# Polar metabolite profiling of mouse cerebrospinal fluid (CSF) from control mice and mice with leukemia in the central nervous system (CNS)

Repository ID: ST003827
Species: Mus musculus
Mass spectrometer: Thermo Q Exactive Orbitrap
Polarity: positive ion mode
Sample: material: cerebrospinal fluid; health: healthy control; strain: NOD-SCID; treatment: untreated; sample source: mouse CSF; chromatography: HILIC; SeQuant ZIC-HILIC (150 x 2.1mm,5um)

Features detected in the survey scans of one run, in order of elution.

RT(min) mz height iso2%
8.71 214.090 2.2e6 -
8.71 218.065 1.6e6 -
8.71 333.080 1.5e6 -
8.71 407.081 1.5e6 -
8.71 360.091 1.4e6 -
8.71 174.039 1.3e6 -
8.71 418.254 1.3e6 -
8.71 318.080 1.3e6 -
8.71 317.097 1.1e6 -
8.71 380.118 1.1e6 -
8.71 283.673 8.8e5 -
8.71 319.076 7.7e5 -
8.71 377.202 7.7e5 -
8.71 192.065 7.5e5 -
8.71 340.123 6.9e5 -
8.71 122.117 6.6e5 -
8.71 314.206 6.6e5 -
8.71 344.097 6.1e5 -
8.71 361.075 5.8e5 -
8.71 294.100 5.8e5 -
8.71 228.086 5.7e5 -
8.71 233.084 5.5e5 -
8.71 304.065 5.3e5 -
8.71 269.065 5.1e5 -
8.71 279.154 5.0e5 -
8.71 374.191 4.8e5 -
8.71 195.076 4.5e5 -
8.71 203.139 4.4e5 -
8.73 191.066 2.4e6 -
8.73 351.157 2.3e6 -
8.73 263.087 2.1e6 -
8.73 146.045 1.9e6 -
8.73 231.097 1.8e6 -
8.73 279.186 1.5e6 -
8.73 177.087 1.5e6 -
8.73 246.096 1.3e6 -
8.73 265.102 1.3e6 -
8.73 290.086 1.2e6 -
8.73 314.085 1.2e6 -
8.73 264.071 1.2e6 -
